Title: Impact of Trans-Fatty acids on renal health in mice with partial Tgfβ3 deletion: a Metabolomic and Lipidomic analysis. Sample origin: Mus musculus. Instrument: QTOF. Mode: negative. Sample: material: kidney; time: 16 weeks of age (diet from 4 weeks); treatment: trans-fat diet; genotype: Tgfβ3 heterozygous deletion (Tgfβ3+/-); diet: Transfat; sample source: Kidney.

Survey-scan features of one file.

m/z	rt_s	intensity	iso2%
92.903	2010	1.8e3	-
774.948	2010	1.6e3	-
824.946	2010	1.5e3	-
956.965	2010	1.3e3	-
248.886	2010	1.3e3	-
351.904	2010	1.2e3	-
158.940	2010	1.1e3	-
902.952	2010	1.1e3	-
551.798	2010	1.0e3	-
143.937	2010	1.0e3	-
455.864	2010	9.8e2	-
1054.954	2010	9.3e2	-
952.946	2010	8.7e2	-
750.959	2011	3.1e3	-
437.815	2011	3.0e3	-
850.952	2011	2.8e3	-
166.924	2011	2.4e3	-
148.955	2011	2.3e3	-
1038.926	2011	2.1e3	-
421.841	2011	1.9e3	-
211.918	2011	1.7e3	-
201.893	2011	1.7e3	-
482.812	2011	1.6e3	-
137.900	2011	1.6e3	-
505.806	2011	1.5e3	-
207.919	2011	1.5e3	-
213.916	2011	1.5e3	-
197.890	2011	1.5e3	-
263.866	2011	1.4e3	-
114.949	2011	1.4e3	-
61.989	2011	1.3e3	-
489.829	2011	1.3e3	-
236.863	2011	1.2e3	-
674.959	2011	1.2e3	-
272.866	2011	1.1e3	-
339.876	2011	1.0e3	-
171.820	2011	1.0e3	-
157.931	2011	9.9e2	-
988.929	2012	2.9e3	-
208.985	2012	2.5e3	-
900.948	2012	2.0e3	-
451.871	2012	1.7e3	-
198.893	2012	1.5e3	-
874.943	2012	1.4e3	-
297.827	2012	1.3e3	-
1088.922	2012	1.3e3	-
1065.991	2012	1.2e3	-
624.964	2012	1.2e3	-
184.921	2012	9.6e2	-
522.965	2013	3.0e3	-
258.982	2013	3.0e3	-
472.968	2013	3.0e3	-
344.979	2013	2.8e3	-
372.975	2013	2.7e3	-
640.968	2013	2.6e3	-
528.972	2013	2.5e3	-
704.979	2013	2.4e3	-
578.967	2013	2.3e3	-
478.974	2013	2.3e3	-
590.971	2013	2.2e3	-
628.965	2013	1.9e3	-
678.961	2013	1.9e3	-
270.865	2013	1.7e3	-
904.965	2013	1.6e3	-
540.973	2013	1.5e3	-
501.868	2013	1.3e3	-
778.953	2013	1.3e3	-
954.961	2013	1.3e3	-
178.993	2013	1.3e3	-
124.889	2013	1.3e3	-
351.879	2013	1.3e3	-
128.900	2013	1.3e3	-
123.901	2013	1.2e3	-
524.969	2013	1.2e3	-
499.966	2013	1.0e3	-
109.904	2013	9.8e2	-
422.971	2014	3.0e3	-
922.938	2014	2.8e3	-
95.952	2014	2.8e3	-
654.982	2014	2.6e3	-
1040.941	2014	2.4e3	-
754.976	2014	2.4e3	-
500.975	2014	2.3e3	-
972.935	2014	2.2e3	-
804.972	2014	2.1e3	-
322.978	2014	1.8e3	-
554.989	2014	1.8e3	-
308.981	2014	1.8e3	-
604.987	2014	1.7e3	-
401.876	2014	1.7e3	-
68.996	2014	1.7e3	-
728.959	2014	1.6e3	-
203.890	2014	1.5e3	-
145.863	2014	1.4e3	-
1019.956	2014	1.4e3	-
828.953	2014	1.3e3	-
453.869	2014	1.1e3	-
404.986	2014	9.8e2	-
878.948	2014	8.9e2	-
296.989	2015	3.1e3	-
